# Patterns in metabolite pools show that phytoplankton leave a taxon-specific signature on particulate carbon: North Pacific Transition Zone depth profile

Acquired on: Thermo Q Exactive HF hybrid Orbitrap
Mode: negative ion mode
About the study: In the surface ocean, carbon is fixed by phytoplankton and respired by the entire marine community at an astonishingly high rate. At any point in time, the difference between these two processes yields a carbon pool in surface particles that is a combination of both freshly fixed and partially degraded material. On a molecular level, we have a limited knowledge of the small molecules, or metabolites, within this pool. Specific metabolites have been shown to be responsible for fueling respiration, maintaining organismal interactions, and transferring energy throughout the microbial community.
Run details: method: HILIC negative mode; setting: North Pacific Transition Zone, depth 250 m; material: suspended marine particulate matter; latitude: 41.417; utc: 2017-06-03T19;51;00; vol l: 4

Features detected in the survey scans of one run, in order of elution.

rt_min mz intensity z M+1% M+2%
19.43 97.040 1.9e5 - - -
19.43 111.055 1.6e5 - - -
19.43 226.054 9.6e4 - - -
19.46 61.009 2.4e5 - - -
19.46 213.073 1.2e5 - - -
19.46 158.008 1.2e5 - - -
19.48 121.040 2.7e5 - - -
19.48 171.067 2.0e5 - - -
19.48 157.051 1.8e5 - - -
19.48 93.008 1.5e5 - - -
19.48 99.019 1.4e5 - - -
19.48 137.035 1.2e5 - - -
19.49 120.056 3.3e5 - - -
19.49 163.062 2.6e5 - - -
19.49 107.024 2.2e5 - - -
19.49 227.553 2.2e5 - - -
19.51 87.019 9.8e4 - - -
19.52 98.955 1.2e5 - - -
19.54 108.019 2.0e5 - - -
19.55 101.035 1.7e5 - - -
19.55 100.039 9.8e4 - - -
19.57 138.019 1.3e5 - - -
19.58 107.043 2.0e5 - - -
19.58 175.062 2.0e5 - - -
19.58 186.078 1.7e5 - - -
19.58 160.051 1.2e5 - - -
19.58 138.066 1.0e5 - - -
19.60 61.010 1.9e5 - - -
19.61 61.027 3.5e5 - - -
19.63 102.988 3.9e5 - - -
19.66 88.003 1.6e5 - - -
19.66 87.019 1.2e5 - - -
19.68 256.947 1.5e5 - - -
19.68 283.265 1.5e5 - - -
19.69 92.959 1.4e5 - - -
19.69 99.019 1.3e5 - - -
19.71 60.978 1.6e5 - - -
19.72 60.975 1.8e5 - - -
19.75 226.054 1.6e5 - - -
19.80 60.974 1.9e5 - - -
19.80 216.831 9.7e4 - - -
19.81 133.051 2.3e5 - - -
19.81 162.067 1.6e5 - - -
19.81 116.906 7.4e4 - - -
19.83 114.019 1.5e5 - - -
19.86 171.139 1.4e5 - - -
19.86 98.955 1.1e5 - - -
19.88 213.073 1.2e5 - - -
19.89 61.005 1.9e5 - - -
19.91 148.961 3.2e5 - - -
19.91 60.957 2.5e5 - - -
19.91 61.037 1.5e5 - - -
19.94 157.015 1.8e5 - - -
19.94 92.959 1.2e5 - - -
19.95 61.998 1.7e5 - - -
19.97 81.045 3.7e5 - - -
19.97 138.066 2.1e5 - - -
19.97 113.035 1.8e5 - - -
19.97 147.067 1.7e5 - - -
19.97 137.035 1.4e5 - - -
19.98 256.947 1.5e5 - - -
20.00 60.974 1.5e5 - - -
20.03 105.045 3.2e5 - - -
20.03 110.035 2.6e5 - - -
20.03 191.975 1.9e5 - - -
20.03 139.051 1.4e5 - - -
20.04 61.009 2.1e5 - - -
20.06 65.997 2.5e5 - - -
20.06 111.055 2.1e5 - - -
20.06 111.019 1.7e5 - - -
20.12 186.078 2.3e5 - - -
20.12 107.043 2.0e5 - - -
20.15 149.046 1.8e5 - - -
20.17 95.024 4.0e5 - - -
20.17 125.035 2.9e5 - - -
20.17 189.078 2.3e5 - - -
20.17 129.055 2.0e5 - - -
20.17 99.019 2.0e5 - - -
20.17 121.040 1.8e5 - - -
20.17 138.066 1.7e5 - - -
20.17 123.019 1.0e5 - - -
20.17 202.073 1.0e5 - - -
20.17 144.056 9.9e4 - - -
20.17 177.078 9.5e4 - - -
20.17 194.869 8.9e4 - - -
20.18 125.899 3.8e5 - - -
20.18 134.981 2.8e5 - - -
20.21 283.265 1.4e5 - - -
20.23 60.957 3.5e5 - - -
20.23 88.003 1.5e5 - - -
20.23 110.043 7.5e4 - - -
20.26 227.555 2.0e5 - - -
20.28 101.035 1.6e5 - - -
20.28 143.070 8.7e4 - - -
20.29 60.980 1.9e5 - - -
20.29 90.009 1.0e5 - - -
20.35 158.008 1.2e5 - - -
20.37 61.027 4.0e5 - - -
20.37 60.974 1.9e5 - - -
20.40 213.074 1.1e5 - - -
20.41 61.009 1.9e5 - - -
20.44 227.554 2.4e5 - - -
20.49 192.972 2.0e5 - - -
20.49 60.975 1.8e5 - - -
20.49 162.067 1.2e5 - - -
20.51 249.977 1.6e5 - - -
20.51 171.139 1.4e5 - - -
20.54 118.903 1.4e5 - - -
20.58 61.027 3.3e5 - - -
20.58 60.968 1.8e5 - - -
20.58 158.008 1.5e5 - - -
20.64 61.011 1.5e5 - - -
20.66 133.984 2.8e5 - - -
20.66 348.870 1.6e5 - - -
20.68 125.035 2.5e5 - - -
20.68 114.019 1.7e5 - - -
20.68 283.265 1.3e5 - - -
20.71 130.040 4.1e5 - - -
20.71 90.009 3.5e5 - - -
20.71 121.040 2.9e5 - - -
20.72 60.981 3.1e5 - - -
20.72 60.978 1.5e5 - - -
20.72 87.019 9.8e4 - - -
20.74 60.974 1.9e5 - - -
20.75 139.051 1.0e5 - - -
20.77 107.024 4.2e5 - - -
20.77 102.055 9.6e4 - - -
20.78 150.067 4.5e5 - - -
20.78 124.051 4.2e5 - - -
20.78 123.055 4.2e5 - - -
20.78 95.024 3.8e5 - - -
20.78 159.067 3.8e5 - - -
20.78 171.067 3.5e5 - - -
20.78 110.035 3.4e5 - - -
20.78 147.067 3.3e5 - - -
20.78 108.019 3.3e5 - - -
20.78 189.078 3.3e5 - - -
20.78 162.067 3.2e5 - - -
20.78 93.008 3.1e5 - - -
20.78 187.062 3.1e5 - - -
20.78 175.062 3.0e5 - - -
20.78 186.078 2.7e5 - - -
20.78 111.055 2.7e5 - - -
20.78 160.051 2.5e5 - - -
20.78 137.035 2.3e5 - - -
20.78 119.024 2.3e5 - - -
20.78 177.078 2.1e5 - - -
20.78 111.019 2.1e5 - - -
20.78 116.024 2.0e5 - - -
20.78 149.046 2.0e5 - - -
20.78 97.040 2.0e5 - - -
20.78 138.066 1.9e5 - - -
20.78 123.019 1.9e5 - - -
20.78 146.035 1.9e5 - - -
20.80 194.868 1.2e5 - - -
20.81 113.035 1.4e5 - - -
20.81 94.029 1.3e5 - - -
20.84 61.027 3.4e5 - - -
20.84 61.009 2.1e5 - - -
20.84 99.019 1.9e5 - - -
20.84 184.007 1.2e5 - - -
20.89 256.947 1.6e5 - - -
20.91 88.003 1.3e5 - - -
20.94 227.555 2.1e5 - - -
20.98 227.552 2.3e5 - - -
20.98 96.008 1.3e5 - - -
21.00 116.906 1.1e5 - - -
21.00 72.008 1.0e5 - - -
21.06 92.024 4.1e5 - - -
21.06 157.051 3.7e5 - - -
21.06 93.008 2.8e5 - - -
21.06 60.975 2.2e5 - - -
21.06 149.046 1.9e5 - - -
21.06 171.067 1.8e5 - - -
21.06 137.035 1.8e5 - - -
21.06 147.067 1.7e5 - - -
21.06 111.055 1.6e5 - - -
21.06 111.019 1.6e5 - - -
21.06 173.046 1.5e5 - - -
21.06 189.078 1.3e5 - - -
21.06 146.035 1.1e5 - - -
21.06 302.035 9.8e4 - - -
21.09 61.027 3.0e5 - - -
21.09 61.998 2.0e5 - - -
21.09 101.035 1.5e5 - - -
21.11 138.066 1.0e5 - - -
21.14 249.977 1.2e5 - - -
21.15 61.009 2.1e5 - - -
21.15 162.067 1.9e5 - - -
21.15 187.062 1.4e5 - - -
21.15 138.019 9.6e4 - - -
21.17 283.265 1.6e5 - - -
21.20 61.009 2.1e5 - - -
21.20 256.947 2.0e5 - - -
21.21 147.067 1.3e5 - - -
21.25 226.054 1.3e5 - - -
21.28 157.015 1.5e5 - - -
21.28 138.067 1.3e5 - - -
21.31 144.975 1.1e5 - - -
21.32 61.027 3.9e5 - - -
